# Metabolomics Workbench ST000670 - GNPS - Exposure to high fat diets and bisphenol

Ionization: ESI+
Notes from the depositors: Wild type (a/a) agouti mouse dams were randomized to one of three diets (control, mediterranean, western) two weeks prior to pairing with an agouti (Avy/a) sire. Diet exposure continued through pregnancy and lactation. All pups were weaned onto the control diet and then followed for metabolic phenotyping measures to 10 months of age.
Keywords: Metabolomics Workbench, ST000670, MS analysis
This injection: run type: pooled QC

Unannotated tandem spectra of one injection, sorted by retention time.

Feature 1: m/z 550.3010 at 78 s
peak|M/Z|Relative intensity
1|119.085|2
2|124.999|6
3|184.073|100
4|258.107|2
5|361.276|1
6|477.217|2
7|485.253|3
8|491.273|1
9|526.327|24
10|533.253|3
11|542.329|1
12|544.339|91

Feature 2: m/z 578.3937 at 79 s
peak|M/Z|Relative intensity
1|104.107|2
2|184.073|20
3|451.164|2
4|502.326|5
5|509.250|1
6|520.338|100
7|550.329|5
8|561.271|2
9|568.338|39
10|578.390|10

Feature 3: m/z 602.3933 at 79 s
peak|M/Z|Relative intensity
1|104.108|4
2|184.072|25
3|337.271|2
4|395.101|1
5|451.160|5
6|502.326|8
7|520.338|96
8|526.326|5
9|544.339|100
10|550.328|1
11|561.267|2
12|568.335|13
13|578.391|8
14|602.392|10

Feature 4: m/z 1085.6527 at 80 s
peak|M/Z|Relative intensity
1|483.247|2
2|507.245|1
3|542.319|12
4|566.320|8
5|567.327|1
6|1061.651|22
7|1082.162|1
8|1085.653|100

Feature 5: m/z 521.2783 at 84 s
peak|M/Z|Relative intensity
1|86.097|3
2|104.108|21
3|105.110|5
4|124.999|6
5|184.073|100
6|185.076|25
7|258.109|2
8|338.277|3
9|444.257|2
10|503.331|42
11|508.340|3
12|519.676|4

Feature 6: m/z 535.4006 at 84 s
peak|M/Z|Relative intensity
1|125.000|4
2|162.954|3
3|184.072|55
4|185.077|16
5|338.276|3
6|339.247|4
7|444.260|2
8|475.220|3
9|476.224|17
10|503.329|24
11|518.390|2
12|520.336|3
13|521.341|100
14|535.396|22

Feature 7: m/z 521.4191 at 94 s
peak|M/Z|Relative intensity
1|104.107|4
2|124.999|15
3|163.017|1
4|184.073|100
5|185.075|5
6|258.108|2
7|313.273|11
8|419.253|3
9|462.254|4
10|478.327|12
11|496.335|8
12|503.330|6
13|503.407|4
14|521.417|9

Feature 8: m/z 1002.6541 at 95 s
peak|M/Z|Relative intensity
1|459.246|2
2|478.328|2
3|496.338|26
4|497.341|3
5|510.352|2
6|518.320|15
7|519.327|2
8|526.303|4
9|534.291|2
10|561.397|2
11|649.447|22
12|991.669|91
13|992.671|25
14|1002.659|100

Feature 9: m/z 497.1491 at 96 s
peak|M/Z|Relative intensity
1|60.083|1
2|86.098|5
3|87.101|1
4|104.108|24
5|105.111|7
6|125.000|7
7|184.073|100
8|185.076|35
9|258.110|3
10|313.273|3
11|314.277|7
12|420.257|3
13|478.329|5
14|479.333|53

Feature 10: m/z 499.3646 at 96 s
peak|M/Z|Relative intensity
1|104.106|17
2|105.111|7
3|125.000|8
4|184.072|100
5|185.075|53
6|186.078|53
7|187.080|8
8|313.274|4
9|315.279|7
10|478.330|3
11|479.328|4
12|480.332|30
13|481.337|29
14|496.335|6

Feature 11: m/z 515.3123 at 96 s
peak|M/Z|Relative intensity
1|104.107|23
2|184.073|12
3|185.076|6
4|186.078|8
5|240.098|4
6|313.273|10
7|449.200|5
8|478.265|5
9|478.328|27
10|479.332|5
11|481.336|9
12|498.345|11
13|499.347|100
14|515.312|21

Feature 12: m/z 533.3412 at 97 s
peak|M/Z|Relative intensity
1|125.001|3
2|184.073|54
3|459.253|1
4|496.340|1
5|504.340|5
6|515.313|3
7|518.319|1
8|522.353|50
9|522.794|1
10|531.630|1
11|533.344|100

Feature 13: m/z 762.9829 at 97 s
peak|M/Z|Relative intensity
1|104.107|14
2|184.074|4
3|437.193|6
4|449.197|7
5|478.259|11
6|478.327|7
7|496.339|9
8|515.312|24
9|515.815|6
10|534.285|18
11|577.365|10
12|594.305|100
13|594.370|9
14|762.977|56

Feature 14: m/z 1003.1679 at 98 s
peak|M/Z|Relative intensity
1|184.072|3
2|478.328|6
3|496.338|59
4|497.339|2
5|510.353|2
6|518.320|3
7|519.322|1
8|599.436|2
9|991.669|100
10|992.672|15
11|993.676|2
12|1003.158|11

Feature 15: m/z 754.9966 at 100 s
peak|M/Z|Relative intensity
1|104.107|3
2|184.072|7
3|327.201|4
4|459.247|19
5|460.250|2
6|478.328|6
7|495.388|1
8|496.338|80
9|497.342|9
10|512.414|9
11|518.320|100
12|519.323|11
13|599.440|1
14|754.990|9

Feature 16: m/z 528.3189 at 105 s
peak|M/Z|Relative intensity
1|104.106|7
2|339.288|5
3|345.295|2
4|387.286|5
5|425.262|4
6|469.289|35
7|473.342|100
8|475.212|2
9|478.326|4
10|504.344|5
11|510.296|2
12|511.390|2
13|526.687|2
14|528.315|18

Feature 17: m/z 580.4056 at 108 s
peak|M/Z|Relative intensity
1|104.107|2
2|184.072|13
3|504.341|5
4|522.355|100
5|572.367|12
6|580.404|11

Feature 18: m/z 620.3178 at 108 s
peak|M/Z|Relative intensity
1|104.107|3
2|184.072|18
3|339.221|2
4|445.201|3
5|475.215|3
6|501.227|3
7|504.276|6
8|504.343|6
9|522.353|78
10|560.300|11
11|580.404|7
12|620.322|100

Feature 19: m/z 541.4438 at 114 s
peak|M/Z|Relative intensity
1|184.073|33
2|185.077|6
3|219.174|5
4|483.360|4
5|488.418|2
6|504.346|2
7|505.348|14
8|505.424|4
9|506.431|5
10|522.358|3
11|523.359|100
12|523.433|4
13|524.440|2
14|541.447|3

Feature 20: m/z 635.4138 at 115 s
peak|M/Z|Relative intensity
1|133.085|2
2|177.111|2
3|221.137|1
4|283.175|1
5|371.230|1
6|415.253|17
7|548.375|1
8|575.276|1
9|597.461|3
10|612.519|1
11|614.485|49
12|635.414|100

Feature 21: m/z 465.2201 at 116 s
peak|M/Z|Relative intensity
1|119.085|11
2|131.086|5
3|197.071|9
4|213.052|12
5|220.123|30
6|223.146|7
7|235.148|100
8|237.162|28
9|259.012|17
10|299.119|11
11|313.134|8
12|331.144|49
13|448.347|9
14|465.219|18

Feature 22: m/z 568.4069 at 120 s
peak|M/Z|Relative intensity
1|104.107|2
2|184.072|13
3|489.234|2
4|492.343|5
5|510.354|100
6|530.354|1
7|531.274|1
8|548.310|6
9|548.365|11
10|568.404|9

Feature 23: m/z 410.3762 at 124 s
peak|M/Z|Relative intensity
1|59.062|30
2|101.057|3
3|133.105|2
4|223.172|2
5|237.211|2
6|289.285|3
7|307.298|4
8|317.281|16
9|335.294|88
10|351.198|2
11|352.320|100
12|352.371|2
13|353.185|2
14|375.254|3

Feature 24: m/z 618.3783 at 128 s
peak|M/Z|Relative intensity
1|88.076|1
2|88.113|32
3|119.085|1
4|279.233|1
5|397.200|1
6|456.137|1
7|512.205|1
8|531.271|3
9|553.254|8
10|557.456|2
11|575.466|3
12|593.476|2
13|610.505|1
14|618.377|100

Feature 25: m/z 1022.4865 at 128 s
peak|M/Z|Relative intensity
1|133.086|2
2|177.112|2
3|433.152|16
4|478.203|2
5|489.218|3
6|531.272|1
7|534.272|47
8|547.331|15
9|618.375|8
10|618.471|2
11|743.543|2
12|760.486|1
13|760.576|100
14|1022.485|11

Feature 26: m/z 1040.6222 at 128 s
peak|M/Z|Relative intensity
1|184.073|1
2|433.152|5
3|492.345|2
4|508.375|5
5|509.379|8
6|510.355|100
7|533.279|2
8|534.275|10
9|547.329|1
10|553.256|12
11|760.578|8
12|1022.483|2
13|1040.622|19

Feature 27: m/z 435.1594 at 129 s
peak|M/Z|Relative intensity
1|59.063|10
2|195.121|19
3|244.995|8
4|323.035|10
5|333.247|9
6|337.180|13
7|377.327|56
8|379.094|31
9|394.350|45
10|395.237|10
11|421.305|9
12|421.324|17
13|421.352|8
14|435.160|100

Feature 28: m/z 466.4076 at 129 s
peak|M/Z|Relative intensity
1|239.148|17
2|323.035|7
3|377.327|16
4|395.322|8
5|399.329|10
6|403.355|20
7|413.339|22
8|421.354|11
9|431.353|29
10|435.162|39
11|435.345|16
12|435.375|8
13|449.363|29
14|466.410|100

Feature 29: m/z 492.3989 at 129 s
peak|M/Z|Relative intensity
1|223.165|20
2|239.147|31
3|251.201|56
4|307.112|22
5|363.171|64
6|413.340|43
7|419.233|43
8|431.351|43
9|435.155|31
10|439.356|22
11|449.366|46
12|466.411|100
13|475.293|66
14|475.379|72

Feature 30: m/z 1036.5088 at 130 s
peak|M/Z|Relative intensity
1|119.085|3
2|133.064|1
3|263.128|2
4|307.118|2
5|397.201|5
6|411.179|3
7|489.214|1
8|506.359|2
9|531.274|100
10|547.270|4
11|548.299|46
12|631.378|2
13|631.437|1
14|1036.508|32
